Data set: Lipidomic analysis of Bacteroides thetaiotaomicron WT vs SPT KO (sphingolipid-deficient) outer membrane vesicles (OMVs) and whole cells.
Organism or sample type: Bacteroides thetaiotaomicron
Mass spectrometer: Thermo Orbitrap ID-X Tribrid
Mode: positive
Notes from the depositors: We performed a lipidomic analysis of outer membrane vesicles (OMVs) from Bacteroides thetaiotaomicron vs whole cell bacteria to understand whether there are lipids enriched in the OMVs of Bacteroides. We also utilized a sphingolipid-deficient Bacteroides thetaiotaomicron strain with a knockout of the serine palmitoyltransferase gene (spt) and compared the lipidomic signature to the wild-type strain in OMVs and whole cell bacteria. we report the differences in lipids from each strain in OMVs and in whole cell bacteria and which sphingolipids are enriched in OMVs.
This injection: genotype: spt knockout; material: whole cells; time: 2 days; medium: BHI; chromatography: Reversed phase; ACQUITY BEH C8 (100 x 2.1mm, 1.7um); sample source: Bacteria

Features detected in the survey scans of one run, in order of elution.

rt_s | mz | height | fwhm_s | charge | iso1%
542 | 327.289 | 2.5e5 | 4 | 1 | 23
542 | 285.242 | 1.8e5 | 5 | 1 | 18
542 | 1009.804 | 8.8e4 | 7 | - | -
542 | 609.593 | 8.4e4 | 3 | 1 | 44
542 | 646.541 | 8.1e4 | 4 | 1 | 56
543 | 651.496 | 1.4e5 | 4 | 1 | 48
544 | 786.601 | 7.6e4 | 3 | 1 | 47
545 | 810.601 | 4.8e4 | 3 | - | -
545 | 732.554 | 2.9e5 | 3 | 1 | 44
545 | 768.635 | 1.8e5 | 3 | 1 | 59
545 | 824.662 | 1.1e5 | 2 | 1 | 43
547 | 794.651 | 3.0e5 | 3 | 1 | 54
547 | 634.541 | 3.2e5 | 3 | 1 | 41
547 | 742.536 | 1.4e5 | 5 | 1 | 42
547 | 758.501 | 7.7e4 | 3 | 1 | 39
547 | 826.489 | 6.8e4 | 3 | 1 | 59
547 | 456.864 | 6.0e4 | 9 | - | -
548 | 610.541 | 3.1e5 | 3 | 1 | 42
548 | 655.470 | 5.2e4 | 3 | 1 | 60
548 | 631.470 | 4.9e4 | 2 | - | -
549 | 450.873 | 7.9e4 | 9 | - | -
549 | 691.425 | 5.4e4 | 11 | - | -
550 | 469.329 | 6.0e4 | 8 | 1 | 36
550 | 454.867 | 1.4e5 | 9 | - | -
552 | 1145.988 | 1.2e5 | 4 | 1 | 67
552 | 795.654 | 1.0e5 | 4 | 1 | 30
552 | 1172.003 | 6.4e4 | 2 | 1 | 83
552 | 598.541 | 2.1e5 | 5 | 1 | 46
552 | 1107.951 | 8.9e4 | 4 | 1 | 76
552 | 659.484 | 7.8e4 | 3 | 1 | 44
553 | 653.467 | 1.5e5 | 4 | 1 | 37
553 | 562.519 | 1.4e5 | 3 | 1 | 54
553 | 1117.011 | 1.2e5 | 3 | 1 | 69
553 | 667.482 | 9.0e4 | 3 | 1 | 38
553 | 721.454 | 8.8e4 | 3 | - | -
553 | 549.532 | 8.8e4 | 4 | - | -
553 | 1078.974 | 8.2e4 | 3 | 1 | 103
553 | 735.470 | 6.2e4 | 2 | - | -
553 | 1137.940 | 5.9e4 | 2 | 1 | 56
553 | 615.430 | 5.4e4 | 3 | 1 | 33
